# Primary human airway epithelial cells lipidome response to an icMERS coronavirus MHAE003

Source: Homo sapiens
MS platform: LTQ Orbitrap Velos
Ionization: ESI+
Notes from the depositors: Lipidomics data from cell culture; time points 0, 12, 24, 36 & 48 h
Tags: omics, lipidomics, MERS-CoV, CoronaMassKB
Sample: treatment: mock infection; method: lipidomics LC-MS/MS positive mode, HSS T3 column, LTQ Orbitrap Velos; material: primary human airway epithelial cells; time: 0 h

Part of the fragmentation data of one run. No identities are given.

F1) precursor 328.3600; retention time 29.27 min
big peaks [>25%]: m/z 311.3413
mid-size peaks [5-25%]: m/z 156.9229	216.1306	225.1594	243.1721	251.2315	257.3124	271.2707	281.3281	301.3172
small peaks [<5%]: m/z 141.1321	151.1615	213.0794	312.1308

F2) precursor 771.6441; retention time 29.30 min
big peaks [>25%]: m/z 659.7843	753.7878
mid-size peaks [5-25%]: m/z 543.6483	599.7327	630.9573	658.7383	697.8574	711.7668	712.8086	713.8439	715.5503	735.6895	739.8782	754.8796

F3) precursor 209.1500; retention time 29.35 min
big peaks [>25%]: m/z 173.1848	191.2081
mid-size peaks [5-25%]: m/z 81.0875	95.1050	149.1370	163.1841	166.1568	192.1737
small peaks [<5%]: m/z 109.1254	111.0932	125.1044	147.1709	153.1744	167.1211

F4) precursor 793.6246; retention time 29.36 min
big peaks [>25%]: m/z 608.7908	681.7504	733.6791	775.8385
mid-size peaks [5-25%]: m/z 359.3822	533.7882	607.6608	621.7535	663.7334	707.6914	719.7817	755.4447	757.7815	776.8850

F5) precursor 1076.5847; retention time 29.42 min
big peaks [>25%]: m/z 909.7727	1041.7687	1059.7484
mid-size peaks [5-25%]: m/z 341.3040	569.3925	609.4265	625.5596	741.5763	755.6451	759.5591	775.6339	947.7122	1003.7781
small peaks [<5%]: m/z 325.2638

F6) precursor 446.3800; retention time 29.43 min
big peaks [>25%]: m/z 430.2500
mid-size peaks [5-25%]: m/z 226.2597	245.2986	373.4440	383.4605	389.4186	400.4633	429.4471
small peaks [<5%]: m/z 233.2900	390.4292

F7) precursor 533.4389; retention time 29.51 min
big peaks [>25%]: m/z 309.2544	421.4450
mid-size peaks [5-25%]: m/z 505.6000	515.5869	516.5992
small peaks [<5%]: m/z 294.2592	379.4438	422.3334

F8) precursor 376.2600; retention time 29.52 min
big peaks [>25%]: m/z 237.0876	250.9193	293.3656	359.4320
mid-size peaks [5-25%]: m/z 123.0780	149.0227	302.3479	320.6631	329.0338
small peaks [<5%]: m/z 99.0583	153.1967	315.3351	333.8643

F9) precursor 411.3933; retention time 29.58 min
big peaks [>25%]: m/z 123.1400	140.1706	156.2059	289.3491	355.4320
mid-size peaks [5-25%]: m/z 135.1656	217.1007	243.2573	261.3289	299.3592	325.3695	337.4069	368.6554	397.4651

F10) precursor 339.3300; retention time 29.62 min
big peaks [>25%]: m/z 123.1592	151.0872	227.2899	265.3123	283.2999	322.3442
mid-size peaks [5-25%]: m/z 111.1004	183.2002	193.2276	195.2427	217.2303	256.3104	283.9576

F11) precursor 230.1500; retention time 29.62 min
big peaks [>25%]: m/z 97.0922	109.9612	114.1195	119.8390	126.0906	126.9381	149.1321	167.1418	170.1170	175.1476	177.1552	186.1667	195.1647	227.8717

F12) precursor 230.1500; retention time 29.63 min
big peaks [>25%]: m/z 212.2671	213.2414
mid-size peaks [5-25%]: m/z 155.1807	188.1423	213.9788
small peaks [<5%]: m/z 100.1097	111.8973	133.1398	143.1350

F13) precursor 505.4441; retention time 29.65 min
big peaks [>25%]: m/z 281.3151	393.4829
small peaks [<5%]: m/z 487.5843

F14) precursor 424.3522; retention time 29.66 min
big peaks [>25%]: m/z 140.1822
mid-size peaks [5-25%]: m/z 163.2067	338.6899	380.6537	392.6985	395.7339

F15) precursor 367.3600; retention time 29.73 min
big peaks [>25%]: m/z 349.4299
mid-size peaks [5-25%]: m/z 109.1315	123.1151	179.1924	193.2371	212.2619	213.2497

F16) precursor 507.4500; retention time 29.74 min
big peaks [>25%]: m/z 282.3519	283.3013
mid-size peaks [5-25%]: m/z 491.6592
small peaks [<5%]: m/z 127.1646	396.7234

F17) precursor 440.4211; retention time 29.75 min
big peaks [>25%]: m/z 384.3701	422.5164	423.4510
mid-size peaks [5-25%]: m/z 328.3240	394.4670	395.4453	424.2242
small peaks [<5%]: m/z 327.3322	356.3860	367.4034	379.8657	383.3482	387.6828	410.4864

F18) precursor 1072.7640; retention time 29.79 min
big peaks [>25%]: m/z 213.1479	309.2780
mid-size peaks [5-25%]: m/z 199.1323	225.1477

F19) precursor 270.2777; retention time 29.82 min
big peaks [>25%]: m/z 112.1130	126.9601	137.1737	142.0941	157.0427	185.0498	197.1850	211.1148	261.8639
mid-size peaks [5-25%]: m/z 106.9564	122.1211	133.0929	158.1122

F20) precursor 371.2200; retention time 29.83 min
big peaks [>25%]: m/z 195.0356	371.2207
small peaks [<5%]: m/z 116.9677	203.1062	217.1216	245.1529	268.9490	310.9960	329.0067	340.3563	341.3602	342.3630	352.3917	353.0432

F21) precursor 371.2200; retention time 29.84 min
big peaks [>25%]: m/z 245.2662	259.2894	315.3363	355.2342
mid-size peaks [5-25%]: m/z 195.1292	217.2501	287.3172	329.1967
small peaks [<5%]: m/z 273.3099	301.2492

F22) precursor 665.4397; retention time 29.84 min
big peaks [>25%]: m/z 184.0729	497.2717	533.4523	535.4491	605.5159	647.5754
mid-size peaks [5-25%]: m/z 140.1432	380.3182	475.4098	492.4431	496.2679	534.4436	553.3352	646.5733

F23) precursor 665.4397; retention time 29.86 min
big peaks [>25%]: m/z 646.7626	647.7619
mid-size peaks [5-25%]: m/z 533.6237	534.6252	604.7115	605.6926	607.6520	608.5676	609.5663
small peaks [<5%]: m/z 552.6102	553.5886	591.7511	648.6044

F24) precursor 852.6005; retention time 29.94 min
big peaks [>25%]: m/z 199.2043	227.2263	835.7887
mid-size peaks [5-25%]: m/z 834.9657
small peaks [<5%]: m/z 227.9583	459.3849	487.5447

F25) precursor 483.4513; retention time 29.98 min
big peaks [>25%]: m/z 427.2837	465.5350	466.5375
mid-size peaks [5-25%]: m/z 255.2461	399.4794	428.1729	437.4617	438.5374	447.4661	451.2701	464.5645
small peaks [<5%]: m/z 243.2487	420.4798	448.5325

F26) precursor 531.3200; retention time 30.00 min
big peaks [>25%]: m/z 309.1603	446.3589	475.2593
mid-size peaks [5-25%]: m/z 377.3011	401.1870	418.2910	419.1965	419.2954	441.2540	443.2328	531.3182
small peaks [<5%]: m/z 345.1240

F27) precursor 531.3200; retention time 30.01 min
big peaks [>25%]: m/z 475.4120
mid-size peaks [5-25%]: m/z 446.5334	476.0137
small peaks [<5%]: m/z 377.4575	418.4484	441.4343	513.5995

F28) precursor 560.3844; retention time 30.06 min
big peaks [>25%]: m/z 473.4790	541.7121	542.6463	543.5895
mid-size peaks [5-25%]: m/z 419.4919	496.8289	500.7291	503.5670	504.4809	515.6190	523.8676	524.7551	525.5891	528.6981

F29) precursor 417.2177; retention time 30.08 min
big peaks [>25%]: m/z 305.0928	361.1555	417.2176
mid-size peaks [5-25%]: m/z 263.0460	307.1084	319.1085	363.1707
small peaks [<5%]: m/z 251.0460	375.1709

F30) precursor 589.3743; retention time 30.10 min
big peaks [>25%]: m/z 435.5263	529.4863	531.6367	571.6768
mid-size peaks [5-25%]: m/z 472.4615	490.5396	532.9189	533.7850	543.6863	544.6950	553.7249	557.6858	570.6567	572.6448

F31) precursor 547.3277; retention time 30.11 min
big peaks [>25%]: m/z 487.5863	528.6299	529.6124	530.5546
mid-size peaks [5-25%]: m/z 292.3183	434.4579	473.4933	474.5172	488.5952	490.5661	491.4878	502.6698	511.7022	515.6136

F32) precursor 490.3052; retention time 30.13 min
big peaks [>25%]: m/z 472.5268
mid-size peaks [5-25%]: m/z 416.4389	427.4134	434.5101	455.5170	473.5607

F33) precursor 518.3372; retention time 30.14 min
big peaks [>25%]: m/z 417.2173	473.2801
mid-size peaks [5-25%]: m/z 361.1552

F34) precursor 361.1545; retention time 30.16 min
big peaks [>25%]: m/z 305.2263
mid-size peaks [5-25%]: m/z 119.1309	137.1047	263.1256	307.2460	319.2817	342.4024	343.4065
small peaks [<5%]: m/z 115.1381	306.1917

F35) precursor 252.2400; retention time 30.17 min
big peaks [>25%]: m/z 138.1563	140.1818	153.1636	195.2369
mid-size peaks [5-25%]: m/z 113.1274	234.2504
small peaks [<5%]: m/z 195.9613	235.2371

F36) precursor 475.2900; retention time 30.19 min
big peaks [>25%]: m/z 418.2206	419.2239	475.2874
mid-size peaks [5-25%]: m/z 362.1578	363.1614

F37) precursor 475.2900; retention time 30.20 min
big peaks [>25%]: m/z 418.3831	419.3464
mid-size peaks [5-25%]: m/z 417.4221	419.9616

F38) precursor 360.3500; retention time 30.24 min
big peaks [>25%]: m/z 115.0749	191.1059	263.0463	305.0925	342.2779
mid-size peaks [5-25%]: m/z 97.0647	111.1163	123.1138	192.1091	251.0457	303.0778	304.0801	307.1064	319.1089

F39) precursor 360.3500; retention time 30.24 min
big peaks [>25%]: m/z 305.1859
mid-size peaks [5-25%]: m/z 115.1308	191.2472	263.1745	307.2179	319.2502	342.3675
small peaks [<5%]: m/z 305.9787	343.4120

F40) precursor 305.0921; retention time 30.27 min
big peaks [>25%]: m/z 251.1090	263.1068	287.3548
mid-size peaks [5-25%]: m/z 151.0801	263.7128
small peaks [<5%]: m/z 123.1534	135.1499	175.1665	179.2098	249.3000	277.2488	288.3213

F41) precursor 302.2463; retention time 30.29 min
big peaks [>25%]: m/z 106.0989	135.0615	200.2069	201.1890	217.2144	220.2726	241.8055	261.2159	269.7959	274.3053	295.9095	299.1987
mid-size peaks [5-25%]: m/z 212.9048

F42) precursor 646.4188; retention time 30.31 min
big peaks [>25%]: m/z 174.2039	533.6326	534.6109	628.6025
mid-size peaks [5-25%]: m/z 473.4818	588.5947	627.7321	629.6610
small peaks [<5%]: m/z 491.6663	532.8479	589.8919	590.6395	618.6969

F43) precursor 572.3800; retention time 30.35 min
big peaks [>25%]: m/z 100.1118
mid-size peaks [5-25%]: m/z 417.2173	473.2803
small peaks [<5%]: m/z 286.3095

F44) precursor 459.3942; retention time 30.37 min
big peaks [>25%]: m/z 291.2757	403.3910	441.5332	442.4878
mid-size peaks [5-25%]: m/z 273.3093	332.3220	333.3636	386.4361	399.4677	423.6505	440.6959
small peaks [<5%]: m/z 191.2331	233.2923	412.9333

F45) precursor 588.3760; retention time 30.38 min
big peaks [>25%]: m/z 476.5308	530.4149	569.7681	570.6708	571.6003
mid-size peaks [5-25%]: m/z 309.3715	473.5621	516.7447	525.6786	528.5956	532.7137	543.6852	552.8208	556.6769

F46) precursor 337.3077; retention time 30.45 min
big peaks [>25%]: m/z 282.2714	320.3909
mid-size peaks [5-25%]: m/z 95.0676	111.1209	142.1396	152.1891	163.1695	177.2310	180.1942	184.2349	243.2203	254.2903	304.2146	322.3365

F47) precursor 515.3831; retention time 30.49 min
big peaks [>25%]: m/z 95.0850	97.1012	109.1008	123.0802	123.1163	135.0810	140.0708	149.0588	163.1095	192.1827	261.0459	403.2057	441.2586	459.2635

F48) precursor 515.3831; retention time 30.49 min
big peaks [>25%]: m/z 459.4592	496.8868	498.5244
mid-size peaks [5-25%]: m/z 149.1420	389.4328	403.1785	456.7682	457.6606	458.5191	470.6831	471.7149	473.4268	479.7172	480.6657

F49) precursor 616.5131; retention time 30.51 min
big peaks [>25%]: m/z 462.5381	504.5739	586.7062	601.6997
mid-size peaks [5-25%]: m/z 432.5247	478.5383	503.5896	530.6625	544.6602	557.6547	571.6500	598.6932	599.6603
small peaks [<5%]: m/z 350.4197

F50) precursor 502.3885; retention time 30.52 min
big peaks [>25%]: m/z 445.4712	446.4268	457.5002	485.5741
mid-size peaks [5-25%]: m/z 295.3154	296.3486	331.3911	438.6712	444.5388	458.4895	467.5651
small peaks [<5%]: m/z 123.1275	455.5378	459.5179

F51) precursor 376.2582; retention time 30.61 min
big peaks [>25%]: m/z 151.1793	250.3124	320.3523	341.4117
mid-size peaks [5-25%]: m/z 175.2282	191.2308	220.2567	240.9783	292.3348	312.9174	318.6928	329.6579	333.7683	342.7069

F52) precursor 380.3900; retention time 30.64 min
big peaks [>25%]: m/z 254.2983	324.3926	362.4180
mid-size peaks [5-25%]: m/z 86.0495	320.3599	323.3435	363.4402
small peaks [<5%]: m/z 114.1326

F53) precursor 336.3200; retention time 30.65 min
big peaks [>25%]: m/z 125.1658	152.0388	164.1943	166.1885	194.2137	206.2465	210.2546	224.1089	248.2863
mid-size peaks [5-25%]: m/z 139.1771	152.8229	161.1264	167.1083	193.1216

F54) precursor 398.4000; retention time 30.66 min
big peaks [>25%]: m/z 355.3757	380.3878
mid-size peaks [5-25%]: m/z 183.1740	356.3788	398.3941
small peaks [<5%]: m/z 99.0803	338.3772	354.3725

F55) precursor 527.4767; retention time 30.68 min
big peaks [>25%]: m/z 464.6718	467.5625	471.3495	510.6236	519.1840
mid-size peaks [5-25%]: m/z 383.4253	405.4414	441.4933	453.5313	481.7026	483.5334	491.6917	497.5823	508.9909

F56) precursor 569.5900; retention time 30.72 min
big peaks [>25%]: m/z 287.1202	506.7038	511.6916	512.9781	513.7050	524.7302	550.7941	551.6870	552.6735
mid-size peaks [5-25%]: m/z 509.5638	523.6328	525.6790	527.5787	560.9315

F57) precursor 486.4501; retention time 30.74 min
big peaks [>25%]: m/z 384.3969	402.3999	431.3831	468.5622	469.4834
mid-size peaks [5-25%]: m/z 277.2716	401.3100	423.5108	426.4322	428.4956	430.4125	441.5351	450.5102	451.5425

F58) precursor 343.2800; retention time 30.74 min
big peaks [>25%]: m/z 283.3176	325.3287
mid-size peaks [5-25%]: m/z 101.0232	149.0596	217.1214	217.1583	259.2062	285.2935	299.3138	313.3308	325.2481
small peaks [<5%]: m/z 109.1004	191.1142	331.8541

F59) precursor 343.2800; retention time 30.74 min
big peaks [>25%]: m/z 119.0593	231.1786
mid-size peaks [5-25%]: m/z 101.0813	203.2557	217.2665	231.9343	259.2625	283.3244	287.2372	326.3149
small peaks [<5%]: m/z 139.1232	149.0963	167.2037	243.2055

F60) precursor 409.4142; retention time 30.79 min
big peaks [>25%]: m/z 99.1229	140.1429	155.1841	391.4587
mid-size peaks [5-25%]: m/z 123.0985	323.2894	353.3362	363.4040	373.4234	390.4297
small peaks [<5%]: m/z 138.1639	183.1798	255.2993	351.4058

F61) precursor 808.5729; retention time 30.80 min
big peaks [>25%]: m/z 199.2300	227.2454	791.7778
mid-size peaks [5-25%]: m/z 227.9055	459.4339	487.4809	749.7659	790.9310

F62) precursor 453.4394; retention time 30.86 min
big peaks [>25%]: m/z 191.1747	233.2365	397.4666
mid-size peaks [5-25%]: m/z 123.1021	197.1711	327.1918	331.4117	353.3250	383.4339	394.6561	409.8062	417.6950	420.7240	433.3173

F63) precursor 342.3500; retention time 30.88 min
big peaks [>25%]: m/z 325.3803
mid-size peaks [5-25%]: m/z 217.2192	229.2859
small peaks [<5%]: m/z 86.0338	118.1378	203.8326	255.2920	283.3375	284.3043	297.3253	322.3857

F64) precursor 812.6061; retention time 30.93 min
big peaks [>25%]: m/z 199.2027	227.2337
mid-size peaks [5-25%]: m/z 227.8730	605.7703	725.7463	794.7290	795.7483
small peaks [<5%]: m/z 208.0223	331.3542	359.3453	627.7202

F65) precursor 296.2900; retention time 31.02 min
big peaks [>25%]: m/z 125.1088	170.0604	213.2691
mid-size peaks [5-25%]: m/z 81.1119	113.1094	136.9768	138.0605	154.0262	222.2100	236.2568

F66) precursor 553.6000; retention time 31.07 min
big peaks [>25%]: m/z 493.5951	495.7265	497.3738	535.6530	536.6736
mid-size peaks [5-25%]: m/z 477.4085	490.5736	494.9653	498.0419	507.6622	508.6730	517.5903	521.6004	534.9169

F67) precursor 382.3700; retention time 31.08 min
big peaks [>25%]: m/z 228.2809	325.3940	365.4449
mid-size peaks [5-25%]: m/z 142.1213	150.0387	151.1279	153.1487	167.2030	196.1555	224.1996	262.3063	280.3008	321.3923	355.7379

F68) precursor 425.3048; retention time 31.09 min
big peaks [>25%]: m/z 271.3185	327.3845	369.4260
mid-size peaks [5-25%]: m/z 138.1320	185.2251	271.9735	283.2719	303.3723	339.3734
small peaks [<5%]: m/z 285.3512

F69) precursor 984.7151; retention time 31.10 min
big peaks [>25%]: m/z 213.1480	309.2781
mid-size peaks [5-25%]: m/z 199.1324	225.1478

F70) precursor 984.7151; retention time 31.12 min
big peaks [>25%]: m/z 309.3823
mid-size peaks [5-25%]: m/z 213.2009	225.1401	441.4792	920.8895	935.1844	935.8801	966.9556
small peaks [<5%]: m/z 310.2494	335.4145	903.8584

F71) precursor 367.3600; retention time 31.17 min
big peaks [>25%]: m/z 123.1223	299.2751	311.3771	339.4086	348.8580
mid-size peaks [5-25%]: m/z 97.1241	109.1299	191.2339	193.1688	241.2734	253.3016	298.2171	325.3813	350.3312

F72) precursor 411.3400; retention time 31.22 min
big peaks [>25%]: m/z 99.1092	140.1751	155.2030	225.2073	287.3109	299.3532	341.4213	356.3409
mid-size peaks [5-25%]: m/z 123.1036	141.1307	157.1415	281.3536	395.4492

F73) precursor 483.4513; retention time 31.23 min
big peaks [>25%]: m/z 427.3543	465.5524	475.0940
mid-size peaks [5-25%]: m/z 213.2236	255.2679	437.6723	438.6640	451.5249	467.5509
small peaks [<5%]: m/z 399.3669	409.4511	428.3165	436.6503	455.6767

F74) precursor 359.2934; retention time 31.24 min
big peaks [>25%]: m/z 191.1285	341.3816
mid-size peaks [5-25%]: m/z 233.2877	275.3349	303.3660	340.4090	342.3943
small peaks [<5%]: m/z 135.0702	163.2032	189.2440	205.2109	219.2156	247.3068	289.3629

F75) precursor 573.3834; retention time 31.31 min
big peaks [>25%]: m/z 419.3483	461.3459	462.3507
mid-size peaks [5-25%]: m/z 140.1431	286.3090	287.3125	288.3156	307.2227	410.2471	411.2499	420.3490	489.3790	501.4205	558.4481

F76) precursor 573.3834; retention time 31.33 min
big peaks [>25%]: m/z 461.4962	462.5341	555.6289	556.5985
mid-size peaks [5-25%]: m/z 410.4144	419.4922	501.6076	514.6219	515.5667	516.5527	517.6644	518.5247	529.6167	557.5686

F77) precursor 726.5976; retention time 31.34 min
big peaks [>25%]: m/z 270.3151	401.2230	457.2858

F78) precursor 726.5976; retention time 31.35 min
big peaks [>25%]: m/z 457.3908
mid-size peaks [5-25%]: m/z 401.3759
small peaks [<5%]: m/z 271.0287	458.2999

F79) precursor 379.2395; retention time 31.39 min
big peaks [>25%]: m/z 308.2488	361.4455
mid-size peaks [5-25%]: m/z 123.1260	309.2793	319.3938	323.3608	362.3901
small peaks [<5%]: m/z 137.1410	151.1874	235.2693	267.3247	295.3609	307.3582	322.3716

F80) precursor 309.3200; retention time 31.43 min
big peaks [>25%]: m/z 251.3029
mid-size peaks [5-25%]: m/z 125.0872	251.9718
small peaks [<5%]: m/z 179.2289	189.2332	193.1416	221.2692

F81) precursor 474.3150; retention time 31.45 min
big peaks [>25%]: m/z 195.1376	362.1872	418.2501
mid-size peaks [5-25%]: m/z 306.1248	474.3132

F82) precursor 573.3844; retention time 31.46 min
big peaks [>25%]: m/z 100.1119	116.1068	286.3098	287.3134
mid-size peaks [5-25%]: m/z 117.1101	288.3149	345.1497	402.2224	410.2466	461.3463
small peaks [<5%]: m/z 418.2501	419.3487	555.3509

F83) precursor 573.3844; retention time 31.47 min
big peaks [>25%]: m/z 461.4947	474.4924	554.6879	555.6045
mid-size peaks [5-25%]: m/z 410.4356	419.4643	458.6797	460.6839	513.5904	514.5644	515.5563	516.5826	517.5977	556.6431

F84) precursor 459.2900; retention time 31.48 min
big peaks [>25%]: m/z 291.0774	347.1403	402.2258	403.1967	403.2361	441.2542
mid-size peaks [5-25%]: m/z 149.0597	302.2126	346.1627	385.1907	401.2145	440.3511	441.3566
small peaks [<5%]: m/z 329.1151

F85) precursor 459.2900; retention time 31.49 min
big peaks [>25%]: m/z 402.4433	403.4293
mid-size peaks [5-25%]: m/z 401.4278	441.4877
small peaks [<5%]: m/z 404.3751

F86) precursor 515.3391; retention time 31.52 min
big peaks [>25%]: m/z 441.2545	459.2645
mid-size peaks [5-25%]: m/z 403.2025
small peaks [<5%]: m/z 347.1403	497.3158

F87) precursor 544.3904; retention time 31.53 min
big peaks [>25%]: m/z 345.1501	401.2224	457.2849
mid-size peaks [5-25%]: m/z 92.0775	106.9178	108.0273	190.0186	276.8835	278.8129	401.8239	538.9052

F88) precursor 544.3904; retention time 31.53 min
big peaks [>25%]: m/z 457.4214	526.6172
mid-size peaks [5-25%]: m/z 486.5240	488.4813	499.5808	525.6748	527.6844
small peaks [<5%]: m/z 309.3475	432.4169	458.4583	481.4374	487.5754	498.5066

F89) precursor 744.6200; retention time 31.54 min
big peaks [>25%]: m/z 477.3640	744.6197
mid-size peaks [5-25%]: m/z 184.0729	322.2342	589.4896	632.4938
small peaks [<5%]: m/z 100.0757	156.1379	270.3149	348.2500	476.3573	588.4821	590.4931	631.4850

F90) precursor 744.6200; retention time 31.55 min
big peaks [>25%]: m/z 477.5573	589.6973	631.7289	632.6942
mid-size peaks [5-25%]: m/z 322.3730	476.5552	588.6797
small peaks [<5%]: m/z 478.4830	726.8290

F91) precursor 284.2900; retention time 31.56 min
big peaks [>25%]: m/z 267.3281
mid-size peaks [5-25%]: m/z 135.1796	141.9228	151.0213	152.9322	162.0831	164.1501	187.0166	202.1953	225.2784	226.8948	228.2783	242.3028	268.0840
